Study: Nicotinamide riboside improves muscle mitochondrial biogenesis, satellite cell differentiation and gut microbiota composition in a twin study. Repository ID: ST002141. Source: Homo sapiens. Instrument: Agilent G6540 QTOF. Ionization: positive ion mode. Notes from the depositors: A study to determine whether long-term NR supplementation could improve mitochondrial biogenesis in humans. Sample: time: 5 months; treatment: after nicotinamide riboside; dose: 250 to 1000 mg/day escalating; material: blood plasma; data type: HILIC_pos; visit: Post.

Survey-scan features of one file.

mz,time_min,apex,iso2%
350.326,5.15,1.3e3,-
160.107,5.15,1.1e3,-
216.922,5.15,8.1e2,-
644.491,5.15,4.7e2,-
472.171,5.15,4.5e2,-
139.051,5.15,4.1e2,-
556.440,5.16,1.0e3,-
212.145,5.16,7.6e2,-
210.162,5.16,6.7e2,-
428.382,5.16,5.9e2,-
378.325,5.16,4.7e2,-
244.192,5.16,4.7e2,-
141.065,5.16,4.5e2,-
128.082,5.16,4.3e2,-
111.091,5.16,4.0e2,-
226.188,5.17,4.9e2,-
196.143,5.17,4.8e2,-
119.016,5.18,7.3e2,-
161.128,5.19,1.6e3,-
663.455,5.19,8.2e2,-
213.142,5.19,4.4e2,-
469.395,5.19,4.2e2,-
707.486,5.20,5.0e2,-
272.233,5.22,6.0e2,-
383.398,5.22,5.0e2,-
172.108,5.22,4.7e2,-
209.136,5.22,4.1e2,-
333.297,5.22,4.0e2,-
284.908,5.23,4.3e2,-
243.290,5.23,4.3e2,-
382.378,5.24,1.0e3,-
228.196,5.24,1.0e3,-
225.131,5.24,7.0e2,-
143.117,5.24,7.0e2,-
256.175,5.25,5.8e2,-
182.983,5.25,5.0e2,-
315.086,5.25,4.4e2,-
289.068,5.25,4.0e2,-
377.324,5.26,9.2e2,-
129.103,5.26,9.1e2,-
142.097,5.26,7.8e2,-
174.123,5.26,6.6e2,-
267.178,5.26,4.8e2,-
336.312,5.27,5.2e2,-
541.451,5.27,4.1e2,-
105.042,5.28,1.3e3,-
308.293,5.28,8.1e2,-
450.317,5.28,4.7e2,-
221.026,5.28,4.7e2,-
252.154,5.28,4.0e2,-
276.194,5.28,4.0e2,-
224.095,5.29,8.9e2,-
378.323,5.29,4.0e2,-
208.133,5.30,7.8e2,-
119.049,5.31,1.5e3,-
468.388,5.31,1.2e3,-
239.148,5.31,7.2e2,-
754.611,5.31,5.1e2,-
289.074,5.31,4.8e2,-
337.142,5.31,4.6e2,-
147.983,5.31,4.4e2,-
599.232,5.32,1.0e3,-
380.337,5.32,9.7e2,-
416.147,5.32,8.4e2,-
571.461,5.32,6.1e2,-
446.135,5.32,5.2e2,-
123.044,5.33,1.7e3,-
147.044,5.33,7.7e2,-
415.054,5.33,7.0e2,-
212.175,5.33,5.6e2,-
210.159,5.33,5.1e2,-
425.365,5.33,4.6e2,-
780.634,5.34,1.6e3,-
222.113,5.34,1.3e3,-
439.381,5.34,9.8e2,-
376.295,5.34,7.0e2,-
212.143,5.34,6.1e2,-
288.089,5.34,5.7e2,-
569.461,5.34,4.0e2,-
140.068,5.36,1.2e3,-
406.330,5.36,1.1e3,-
80.948,5.36,9.9e2,-
431.163,5.36,9.2e2,-
528.198,5.36,5.1e2,-
474.186,5.36,4.5e2,-
702.535,5.37,4.8e2,-
311.314,5.37,4.4e2,-
276.145,5.38,2.1e3,-
266.173,5.38,9.8e2,-
333.300,5.38,6.0e2,-
450.319,5.38,5.8e2,-
157.133,5.38,5.5e2,-
377.320,5.38,5.3e2,-
163.059,5.38,4.9e2,-
158.092,5.38,4.9e2,-
408.182,5.38,4.0e2,-
334.138,5.39,6.8e2,-
155.082,5.39,6.8e2,-
502.200,5.39,4.9e2,-
319.226,5.39,4.7e2,-
